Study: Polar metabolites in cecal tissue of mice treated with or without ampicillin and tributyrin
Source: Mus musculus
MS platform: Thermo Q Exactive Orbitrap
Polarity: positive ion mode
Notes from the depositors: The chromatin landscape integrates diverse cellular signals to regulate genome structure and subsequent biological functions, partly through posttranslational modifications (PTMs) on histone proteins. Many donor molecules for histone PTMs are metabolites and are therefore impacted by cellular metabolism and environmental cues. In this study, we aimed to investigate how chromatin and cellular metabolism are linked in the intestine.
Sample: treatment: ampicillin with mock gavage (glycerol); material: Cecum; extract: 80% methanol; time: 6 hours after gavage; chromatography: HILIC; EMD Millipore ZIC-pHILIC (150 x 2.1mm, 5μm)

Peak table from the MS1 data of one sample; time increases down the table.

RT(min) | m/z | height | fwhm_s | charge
2.46 | 141.091 | 4.1e5 | 22 | 1
2.46 | 330.264 | 4.0e5 | 13 | 1
2.46 | 179.128 | 3.5e5 | 11 | -
2.46 | 220.133 | 3.3e5 | 13 | 1
2.46 | 95.085 | 3.2e5 | 21 | -
2.46 | 121.101 | 2.9e5 | 16 | -
2.46 | 270.191 | 2.4e5 | 11 | -
2.46 | 215.128 | 2.4e5 | 16 | -
2.46 | 109.101 | 2.3e5 | 29 | -
2.46 | 169.086 | 2.1e5 | 20 | -
2.46 | 99.044 | 2.0e5 | 21 | -
2.46 | 239.164 | 2.0e5 | 16 | -
2.46 | 280.139 | 1.8e5 | 11 | -
2.46 | 227.128 | 1.6e5 | 29 | -
2.46 | 197.154 | 1.6e5 | 16 | -
2.46 | 139.075 | 1.5e5 | 27 | -
2.46 | 87.044 | 1.4e5 | 16 | -
2.46 | 213.148 | 1.3e5 | 29 | -
2.46 | 171.102 | 1.3e5 | 30 | -
2.46 | 262.165 | 1.3e5 | 14 | -
2.46 | 263.113 | 1.3e5 | 11 | -
2.46 | 311.185 | 1.3e5 | 12 | -
2.46 | 165.091 | 1.2e5 | 21 | -
2.46 | 285.170 | 1.2e5 | 27 | -
2.46 | 179.143 | 1.2e5 | 16 | -
2.46 | 157.086 | 1.1e5 | 18 | -
2.46 | 298.186 | 1.1e5 | 12 | -
2.46 | 151.112 | 1.0e5 | 30 | -
2.46 | 196.154 | 1.0e5 | 9 | -
2.46 | 209.117 | 9.0e4 | 20 | -
2.46 | 291.180 | 7.8e4 | 14 | -
2.46 | 225.148 | 7.7e4 | 30 | -
2.46 | 83.085 | 7.4e4 | 21 | -
2.46 | 235.169 | 7.2e4 | 16 | -
2.46 | 250.159 | 7.0e4 | 7 | -
2.46 | 390.071 | 6.9e4 | 7 | -
2.46 | 135.117 | 6.8e4 | 21 | -
2.46 | 153.127 | 6.0e4 | 29 | -
2.46 | 300.217 | 6.0e4 | 14 | -
2.46 | 372.259 | 5.4e4 | 9 | -
2.46 | 331.211 | 5.4e4 | 7 | -
2.46 | 215.164 | 5.4e4 | 22 | -
2.46 | 227.212 | 5.3e4 | 9 | -
2.46 | 237.170 | 5.3e4 | 9 | -
2.46 | 185.165 | 5.2e4 | 9 | -
2.46 | 161.132 | 5.2e4 | 14 | -
2.46 | 163.112 | 5.2e4 | 9 | -
2.46 | 315.180 | 4.8e4 | 16 | -
2.46 | 306.191 | 4.7e4 | 12 | -
2.46 | 416.286 | 4.5e4 | 7 | -
2.46 | 690.505 | 2.4e5 | 25 | -
2.46 | 800.650 | 2.0e5 | 13 | -
2.49 | 115.075 | 6.1e5 | 18 | -
2.49 | 209.138 | 4.2e5 | 11 | -
2.49 | 155.107 | 3.9e5 | 29 | 1
2.49 | 171.149 | 3.1e5 | 14 | -
2.49 | 187.144 | 2.7e5 | 14 | -
2.49 | 254.160 | 2.4e5 | 13 | -
2.49 | 226.165 | 2.3e5 | 9 | -
2.49 | 180.102 | 2.1e5 | 13 | -
2.49 | 336.202 | 1.8e5 | 16 | -
2.49 | 99.080 | 1.7e5 | 23 | -
2.49 | 111.080 | 1.7e5 | 27 | -
2.49 | 246.152 | 1.7e5 | 11 | -
2.49 | 218.139 | 1.6e5 | 11 | -
2.49 | 201.112 | 1.4e5 | 14 | -
2.49 | 153.091 | 1.4e5 | 29 | -
2.49 | 324.202 | 1.4e5 | 14 | -
2.49 | 241.143 | 1.3e5 | 29 | -
2.49 | 173.117 | 1.3e5 | 20 | -
2.49 | 278.160 | 1.2e5 | 16 | -
2.49 | 179.107 | 1.1e5 | 21 | -
2.49 | 123.117 | 1.0e5 | 29 | -
2.49 | 237.133 | 1.0e5 | 13 | -
2.49 | 290.160 | 9.6e4 | 14 | -
2.49 | 154.134 | 9.3e4 | 13 | -
2.49 | 125.060 | 8.9e4 | 22 | -
2.49 | 295.190 | 8.7e4 | 21 | -
2.49 | 113.096 | 8.1e4 | 20 | -
2.49 | 283.154 | 8.1e4 | 18 | -
2.49 | 129.091 | 8.1e4 | 18 | -
2.49 | 73.065 | 8.0e4 | 20 | -
2.49 | 206.081 | 7.7e4 | 11 | -
2.49 | 127.112 | 7.5e4 | 18 | -
2.49 | 273.170 | 7.5e4 | 20 | -
2.49 | 264.181 | 7.3e4 | 14 | -
2.49 | 109.065 | 7.1e4 | 30 | -
2.49 | 289.165 | 6.6e4 | 13 | -
2.49 | 281.175 | 6.5e4 | 27 | -
2.49 | 402.270 | 6.5e4 | 14 | -
2.49 | 235.190 | 5.9e4 | 13 | -
2.49 | 157.122 | 5.8e4 | 21 | -
2.49 | 165.127 | 5.8e4 | 16 | -
2.49 | 177.127 | 5.8e4 | 18 | -
2.49 | 184.133 | 5.1e4 | 23 | -
2.49 | 322.143 | 5.1e4 | 7 | -
2.49 | 146.118 | 5.0e4 | 16 | -
2.49 | 195.102 | 5.0e4 | 25 | -
2.49 | 224.149 | 4.8e4 | 7 | -
2.49 | 231.159 | 4.8e4 | 23 | -
2.49 | 597.487 | 3.1e5 | 11 | -
2.49 | 678.505 | 3.0e5 | 13 | -
2.49 | 816.574 | 2.1e5 | 20 | -
2.49 | 715.510 | 1.8e5 | 9 | -
2.52 | 183.102 | 4.4e5 | 14 | 1
2.52 | 117.091 | 3.7e5 | 14 | -
2.52 | 258.116 | 3.0e5 | 11 | -
2.52 | 229.191 | 2.6e5 | 13 | -
2.52 | 253.144 | 2.1e5 | 13 | -
2.52 | 122.096 | 1.9e5 | 13 | -
2.52 | 268.175 | 1.6e5 | 14 | -
2.52 | 224.165 | 1.1e5 | 14 | -
2.52 | 194.118 | 1.0e5 | 14 | -
2.52 | 276.181 | 9.6e4 | 14 | -
2.52 | 358.243 | 7.9e4 | 14 | -
2.52 | 214.144 | 7.6e4 | 20 | -
2.52 | 156.138 | 7.5e4 | 22 | -
2.52 | 199.169 | 6.4e4 | 20 | -
2.52 | 217.154 | 6.3e4 | 11 | -
2.52 | 259.154 | 6.0e4 | 20 | -
2.52 | 315.253 | 6.0e4 | 11 | -
2.52 | 175.133 | 6.0e4 | 11 | -
2.52 | 165.102 | 5.0e4 | 9 | -
2.52 | 159.102 | 5.0e4 | 23 | -
2.52 | 338.217 | 4.8e4 | 7 | -
2.52 | 204.123 | 4.8e4 | 20 | -
2.52 | 143.070 | 4.7e4 | 23 | -
2.52 | 144.048 | 4.6e4 | 21 | -
2.52 | 228.160 | 4.5e4 | 16 | -
2.52 | 842.661 | 3.9e5 | 32 | 1
2.52 | 690.469 | 3.7e5 | 13 | -
2.52 | 859.532 | 3.1e5 | 13 | -
2.52 | 855.574 | 2.7e5 | 16 | -
2.52 | 861.546 | 2.5e5 | 13 | -
2.52 | 823.603 | 2.1e5 | 11 | -
2.52 | 573.487 | 1.8e5 | 13 | -
2.52 | 638.335 | 1.6e5 | 9 | -
2.55 | 135.102 | 4.9e5 | 14 | -
2.55 | 210.170 | 4.1e5 | 11 | -
2.55 | 59.049 | 2.1e5 | 21 | -
2.55 | 182.139 | 2.1e5 | 9 | -
2.55 | 186.149 | 2.0e5 | 20 | -
2.55 | 131.070 | 1.6e5 | 16 | -
2.55 | 142.123 | 1.4e5 | 18 | -
2.55 | 164.074 | 1.3e5 | 11 | -
2.55 | 290.142 | 1.2e5 | 11 | -
2.55 | 170.118 | 1.0e5 | 23 | -
2.55 | 103.075 | 1.0e5 | 13 | -
2.55 | 126.091 | 9.5e4 | 16 | -
2.55 | 72.971 | 9.4e4 | 9 | -
2.55 | 198.185 | 8.8e4 | 13 | -
2.55 | 294.148 | 5.6e4 | 7 | -
2.55 | 271.190 | 5.0e4 | 27 | -
2.55 | 290.196 | 4.9e4 | 11 | -
2.55 | 318.300 | 4.8e4 | 13 | -
2.55 | 181.159 | 4.5e4 | 9 | -
2.55 | 835.534 | 5.0e5 | 18 | -
2.55 | 863.562 | 2.6e5 | 16 | 1
2.55 | 675.442 | 2.3e5 | 14 | -
2.55 | 731.576 | 1.9e5 | 7 | -
2.55 | 636.460 | 1.9e5 | 11 | -
2.55 | 852.606 | 1.9e5 | 13 | -
2.55 | 799.567 | 1.9e5 | 13 | 1
2.55 | 741.559 | 1.7e5 | 13 | -
2.55 | 706.504 | 1.3e5 | 11 | -
2.58 | 272.186 | 3.9e5 | 11 | -
2.58 | 255.159 | 3.8e5 | 16 | -
2.58 | 210.134 | 3.0e5 | 11 | -
2.58 | 182.058 | 1.6e5 | 11 | -
2.58 | 165.031 | 1.4e5 | 11 | -
2.58 | 360.061 | 1.3e5 | 11 | -
2.58 | 203.139 | 1.3e5 | 13 | -
2.58 | 193.107 | 1.2e5 | 18 | -
2.58 | 314.217 | 1.1e5 | 18 | -
2.58 | 317.211 | 1.1e5 | 16 | -
2.58 | 166.086 | 7.3e4 | 20 | -
2.58 | 335.221 | 7.3e4 | 22 | -
2.58 | 249.134 | 6.3e4 | 14 | -
2.58 | 356.279 | 6.2e4 | 18 | -
2.58 | 252.144 | 5.7e4 | 13 | -
2.58 | 301.165 | 5.5e4 | 20 | -
2.58 | 257.175 | 5.0e4 | 21 | -
2.58 | 298.165 | 4.6e4 | 9 | -
2.58 | 266.160 | 4.6e4 | 13 | -
2.58 | 234.170 | 4.5e4 | 7 | -
2.58 | 577.519 | 5.2e5 | 18 | 1
2.61 | 369.384 | 1.5e5 | 18 | 1
2.61 | 194.085 | 1.1e5 | 23 | -
2.61 | 300.163 | 9.7e4 | 11 | -
2.61 | 187.097 | 9.2e4 | 23 | -
2.61 | 350.217 | 6.6e4 | 18 | -
2.61 | 309.206 | 6.5e4 | 32 | -
2.61 | 220.154 | 6.0e4 | 9 | -
2.61 | 146.081 | 5.2e4 | 16 | -
2.61 | 150.112 | 5.1e4 | 27 | -
2.61 | 674.439 | 5.1e5 | 18 | -
2.61 | 664.454 | 5.0e5 | 18 | 1
2.61 | 707.593 | 2.6e5 | 14 | -
2.61 | 605.549 | 2.4e5 | 18 | -
2.61 | 707.506 | 1.4e5 | 9 | -
